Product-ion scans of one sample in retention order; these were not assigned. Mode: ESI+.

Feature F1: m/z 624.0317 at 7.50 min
short (below 5%)	393.9691, 413.9775, 455.9890, 475.9919, 624.0323
medium (5-25%)	477.9898, 540.0072, 558.0156
tall (above 25% of base peak)	622.0283

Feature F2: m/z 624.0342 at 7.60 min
short (below 5%)	393.9715, 415.9723, 455.9856, 475.9935, 624.0356
medium (5-25%)	477.9879, 540.0066, 558.0160
tall (above 25% of base peak)	622.0295

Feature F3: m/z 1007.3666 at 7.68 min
medium (5-25%)	204.0976, 221.1278, 240.1319, 244.0997, 255.1479, 343.2354, 454.2285, 606.2842, 630.9282
tall (above 25% of base peak)	103.0502, 110.0664, 120.0787, 129.1024, 136.0741, 159.0948, 185.1297, 199.1827, 213.1595, 228.1364, 278.1205, 293.1151, 315.1302, 383.2502, 426.2416, 529.2716, 532.2574, 541.2623, 631.4202

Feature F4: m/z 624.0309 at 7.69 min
short (below 5%)	331.9523, 393.9720, 413.9742, 415.9715, 455.9878, 475.9912, 624.0337
medium (5-25%)	477.9880, 540.0053, 558.0120
tall (above 25% of base peak)	622.0294

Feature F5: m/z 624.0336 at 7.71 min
short (below 5%)	393.9700, 475.9939, 624.0309
medium (5-25%)	455.9898, 477.9894, 540.0053, 558.0140
tall (above 25% of base peak)	622.0290

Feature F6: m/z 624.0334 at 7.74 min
short (below 5%)	393.9709, 455.9875, 624.0342
medium (5-25%)	475.9937, 477.9893, 540.0055, 558.0172
tall (above 25% of base peak)	622.0293

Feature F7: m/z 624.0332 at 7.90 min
short (below 5%)	413.9764, 415.9704, 455.9882, 475.9918
medium (5-25%)	393.9701, 477.9895, 540.0051, 558.0145
tall (above 25% of base peak)	622.0292

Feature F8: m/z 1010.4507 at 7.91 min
medium (5-25%)	171.0701, 173.0812, 197.1218, 199.1807, 215.1336, 242.1462, 243.1420, 244.0942, 259.1065, 283.1474, 293.1175, 314.1138, 330.2017, 546.2337, 613.2637, 773.4797, 794.3936
tall (above 25% of base peak)	110.0734, 120.0799, 129.1039, 136.0739, 155.1127, 159.0866, 171.1111, 204.0838, 397.1755, 630.9130, 716.9346

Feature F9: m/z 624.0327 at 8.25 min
short (below 5%)	331.9535, 393.9707, 413.9756, 455.9857, 475.9951
medium (5-25%)	477.9880, 540.0058, 558.0139
tall (above 25% of base peak)	622.0294

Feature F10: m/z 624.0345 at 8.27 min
short (below 5%)	393.9706, 415.9730, 455.9875, 475.9922, 624.0305
medium (5-25%)	477.9901, 540.0066, 558.0167
tall (above 25% of base peak)	622.0291

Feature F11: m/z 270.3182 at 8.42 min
tall (above 25% of base peak)	97.9921, 100.1119, 102.1246, 105.0644, 115.9637, 117.9560, 118.9638, 132.9712, 136.0697, 141.8950, 146.9929, 155.0856, 169.9252, 174.9003, 176.1037, 186.2256, 187.2290, 188.9000, 189.8672, 190.8969, 206.0069, 206.8694, 211.8450, 235.1070, 239.8949, 243.8581, 250.9080, 261.8529

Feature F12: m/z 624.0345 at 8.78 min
short (below 5%)	331.9543, 393.9706, 413.9790, 415.9743, 475.9903, 624.0313
medium (5-25%)	455.9895, 477.9901, 540.0066, 558.0171
tall (above 25% of base peak)	622.0289

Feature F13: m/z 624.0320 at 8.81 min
short (below 5%)	393.9725, 413.9758
medium (5-25%)	455.9869, 475.9938, 477.9878, 540.0048, 558.0162
tall (above 25% of base peak)	622.0296

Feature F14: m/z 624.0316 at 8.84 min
short (below 5%)	393.9694, 413.9775, 415.9726, 455.9876, 475.9930, 624.0325
medium (5-25%)	477.9893, 540.0046, 558.0168
tall (above 25% of base peak)	622.0289

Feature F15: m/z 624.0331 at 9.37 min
short (below 5%)	393.9711, 455.9873, 475.9905, 624.0363
medium (5-25%)	477.9904, 540.0063, 558.0154
tall (above 25% of base peak)	622.0290

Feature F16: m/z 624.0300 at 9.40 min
short (below 5%)	393.9690, 415.9755, 455.9862, 475.9910
medium (5-25%)	477.9874, 540.0053, 558.0148
tall (above 25% of base peak)	622.0289

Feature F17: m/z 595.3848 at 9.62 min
medium (5-25%)	129.9696, 143.0815, 152.0509, 167.0900, 170.9040, 189.0886, 203.9948, 212.9836, 214.0757, 233.8956, 239.8827, 269.1990, 274.7949, 275.8272, 297.2228, 316.8966, 328.9985, 356.9253, 366.9540, 379.0229, 386.7711, 413.1274, 428.9315, 445.0757, 455.8701, 469.3110, 495.0702
tall (above 25% of base peak)	595.3829

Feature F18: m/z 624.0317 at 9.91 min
short (below 5%)	331.9529, 413.9748, 455.9851, 475.9904, 624.0367
medium (5-25%)	393.9726, 477.9883, 540.0064, 558.0212
tall (above 25% of base peak)	622.0285

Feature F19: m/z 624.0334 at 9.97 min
short (below 5%)	393.9696, 413.9796, 475.9946
medium (5-25%)	477.9873, 540.0048, 558.0159
tall (above 25% of base peak)	622.0278

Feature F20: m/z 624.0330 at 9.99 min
short (below 5%)	393.9707, 455.9872, 475.9938, 477.9884, 558.0158, 624.0354
medium (5-25%)	540.0055
tall (above 25% of base peak)	622.0272

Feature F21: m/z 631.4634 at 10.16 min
medium (5-25%)	152.0509, 166.0868, 169.0510, 201.1205, 233.8165, 237.0923, 238.0789, 306.2551, 321.2282, 325.2056, 329.2335, 336.1321, 337.2124, 347.1099, 360.7961, 410.9524, 455.1063, 459.7743, 466.2456, 494.2963, 523.8622, 526.1304, 538.0424, 579.1187, 593.0448, 613.3234
tall (above 25% of base peak)	327.2287, 328.2360

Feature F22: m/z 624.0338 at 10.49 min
short (below 5%)	393.9716, 455.9890, 475.9932
medium (5-25%)	477.9879, 540.0061, 558.0173
tall (above 25% of base peak)	622.0300

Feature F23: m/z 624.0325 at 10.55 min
short (below 5%)	393.9710, 413.9794, 455.9861, 475.9922, 558.0138, 624.0333
medium (5-25%)	477.9867, 540.0068
tall (above 25% of base peak)	622.0282

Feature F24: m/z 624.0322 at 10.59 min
short (below 5%)	393.9708, 415.9702, 455.9861, 475.9936, 624.0305
medium (5-25%)	477.9869, 540.0059, 558.0166
tall (above 25% of base peak)	622.0276

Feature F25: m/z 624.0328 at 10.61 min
short (below 5%)	331.9551, 393.9707, 455.9865, 475.9909, 624.0364
medium (5-25%)	477.9886, 540.0051, 558.0145
tall (above 25% of base peak)	622.0284

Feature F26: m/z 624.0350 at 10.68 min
short (below 5%)	331.9523, 413.9762, 455.9870
medium (5-25%)	393.9698, 475.9934, 477.9872, 540.0051, 558.0173
tall (above 25% of base peak)	622.0286

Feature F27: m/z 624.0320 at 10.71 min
short (below 5%)	413.9720, 415.9736, 455.9860, 475.9922, 624.0323
medium (5-25%)	393.9688, 477.9890, 540.0048, 558.0168
tall (above 25% of base peak)	622.0284

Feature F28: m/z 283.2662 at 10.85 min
tall (above 25% of base peak)	109.1023, 115.9670, 133.0502, 135.1196, 142.0812, 171.0855, 173.0965, 177.1634, 190.8805, 192.8714, 199.1440, 201.1266, 207.8864, 208.0634, 210.8853, 211.1068, 215.8891, 220.8770, 221.8700, 225.1219, 225.1647, 227.1476, 228.8935, 230.8684, 233.9053, 235.1422, 243.8836, 281.1931

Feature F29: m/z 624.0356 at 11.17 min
short (below 5%)	393.9739, 415.9725, 455.9866, 475.9936, 541.0054, 624.0293
medium (5-25%)	477.9878, 540.0059, 558.0146
tall (above 25% of base peak)	622.0295

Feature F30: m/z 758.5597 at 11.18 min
medium (5-25%)	112.0849, 128.0751, 129.1070, 173.0936, 185.0779, 197.1373, 209.0506, 211.1424, 221.1272, 256.1967, 268.1333, 275.1803, 295.1945, 296.1748, 345.1493, 350.2234, 350.2866, 355.1359, 388.2263, 433.1900, 444.2521, 472.4899, 495.7598, 496.6808, 517.3717, 584.2911, 634.5428
tall (above 25% of base peak)	184.0723

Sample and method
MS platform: maXis
Study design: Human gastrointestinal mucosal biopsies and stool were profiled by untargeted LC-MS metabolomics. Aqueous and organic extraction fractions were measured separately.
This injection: method: aqueous extract, maXis; run type: blank
Project: Human dataset
Repository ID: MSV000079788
